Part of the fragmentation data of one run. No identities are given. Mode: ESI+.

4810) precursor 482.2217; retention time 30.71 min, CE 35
mass = [350.128, 464.408, 234.243, 348.872, 438.367, 463.784, 302.225, 465.233, 415.850, 319.991, 284.882, 406.811, 353.212, 419.325, 289.269, 347.234, 166.990, 325.353, 410.391, 426.251, 317.259, 332.816];
i = [100, 96, 71, 52, 51, 46, 46, 45, 37, 32, 30, 29, 28, 28, 27, 26, 26, 19, 17, 17, 16, 16];

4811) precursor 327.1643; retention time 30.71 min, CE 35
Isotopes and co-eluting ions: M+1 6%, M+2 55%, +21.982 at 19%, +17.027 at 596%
mass = [310.193, 229.207, 148.954, 271.209, 216.119, 269.319, 284.924, 174.945, 154.141, 215.004, 207.094, 301.025, 314.097, 310.942, 196.219, 226.030, 200.236, 312.929, 157.181, 244.000, 234.136, 275.178];
i = [100, 28, 26, 25, 23, 21, 16, 14, 12, 11, 11, 9, 8, 8, 7, 7, 7, 5, 5, 4, 4, 4];

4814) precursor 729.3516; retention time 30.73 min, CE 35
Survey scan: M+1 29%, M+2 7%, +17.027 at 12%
mass = [713.271, 569.078, 657.936, 698.580, 507.028, 435.073, 335.833, 687.333, 603.043, 672.378, 345.310, 656.172, 640.425, 525.282, 641.366, 306.091, 601.478, 364.968, 311.687, 419.990, 549.365, 533.416];
i = [100, 97, 90, 64, 34, 27, 21, 20, 19, 18, 16, 16, 15, 15, 14, 14, 14, 13, 13, 13, 13, 12];

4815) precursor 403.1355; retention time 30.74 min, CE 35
mass = [385.323, 201.100, 273.950, 315.122, 269.290, 213.044, 256.789, 222.949, 261.158, 228.032, 289.124, 241.101, 359.338, 367.130, 194.982, 255.146, 331.670, 245.298, 366.320, 343.288, 176.228, 345.148];
i = [100, 72, 67, 66, 45, 45, 40, 39, 38, 38, 38, 35, 34, 34, 32, 23, 22, 22, 21, 21, 19, 18];

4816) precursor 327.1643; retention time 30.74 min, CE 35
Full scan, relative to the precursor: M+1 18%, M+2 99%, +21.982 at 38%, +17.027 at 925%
mass = [311.106, 166.917, 252.877, 148.986, 139.086, 151.068, 320.004, 293.217, 283.170, 153.104, 191.101, 200.942, 203.022, 285.311, 251.071, 219.124, 265.248, 275.269, 235.128, 312.091, 121.028, 173.115];
i = [100, 96, 48, 31, 27, 24, 24, 24, 22, 20, 16, 12, 12, 12, 11, 11, 10, 10, 10, 9, 8, 8];

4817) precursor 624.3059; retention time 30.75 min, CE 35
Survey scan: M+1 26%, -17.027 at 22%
mass = [283.212, 445.187];
i = [100, 3];

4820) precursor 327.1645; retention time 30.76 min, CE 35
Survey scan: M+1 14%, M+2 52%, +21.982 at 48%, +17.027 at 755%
mass = [311.223, 167.087, 252.791, 250.889, 283.050, 299.287, 148.975, 120.975, 138.904, 301.202, 281.055, 152.908, 248.282, 183.066, 184.977, 267.179, 229.126, 190.905, 151.121, 247.087, 293.040, 244.081];
i = [100, 74, 60, 38, 26, 24, 15, 15, 15, 14, 13, 13, 12, 12, 12, 11, 11, 11, 11, 11, 10, 10];

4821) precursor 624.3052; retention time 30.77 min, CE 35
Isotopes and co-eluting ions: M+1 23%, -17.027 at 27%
mass = [283.173];
i = [100];

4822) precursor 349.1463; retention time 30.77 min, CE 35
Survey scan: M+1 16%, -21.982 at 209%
mass = [187.027, 331.177];
i = [100, 4];

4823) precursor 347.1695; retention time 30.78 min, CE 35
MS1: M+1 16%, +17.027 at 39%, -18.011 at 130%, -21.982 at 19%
mass = [337.706, 328.940, 167.196, 286.224, 303.241, 166.125, 301.313, 114.964, 288.741, 311.355, 287.084, 257.305, 233.157, 262.930, 237.052, 216.830, 272.084, 211.842, 226.034, 189.036, 330.364, 157.021];
i = [100, 37, 28, 20, 20, 20, 13, 11, 10, 9, 8, 7, 5, 5, 5, 4, 4, 4, 4, 4, 4, 3];

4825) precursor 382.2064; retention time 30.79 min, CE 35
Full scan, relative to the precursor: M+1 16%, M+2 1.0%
mass = [364.219, 338.022, 220.143, 310.296, 346.422, 218.945, 328.797, 230.058, 292.072, 323.932, 236.908, 354.396, 238.224, 311.363, 293.054, 347.225, 352.078, 217.259, 130.856, 260.789, 340.120, 334.029];
i = [100, 61, 55, 43, 30, 21, 19, 19, 18, 15, 15, 14, 14, 13, 13, 12, 11, 10, 10, 10, 9, 9];

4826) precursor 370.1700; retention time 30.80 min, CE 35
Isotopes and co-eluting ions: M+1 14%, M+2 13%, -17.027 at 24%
mass = [207.969, 334.890, 190.120, 353.021, 340.282, 352.174, 189.234, 325.768, 327.278, 362.779, 324.391, 342.273, 328.169, 227.040, 322.256, 232.971, 206.142, 329.349, 230.110];
i = [100, 85, 84, 79, 77, 76, 39, 36, 35, 34, 30, 29, 20, 19, 13, 13, 12, 11, 8];

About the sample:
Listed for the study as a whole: Petroselinum crispum, blank sample
Instrument: LTQ-FT (Thermo Fisher Scientific)
Run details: treatment: greenhouse grown; organism: Petroselinum crispum; tissue: shoot; cultivar: Paramount
Dataset: LC-MS analysis of parsley
Repository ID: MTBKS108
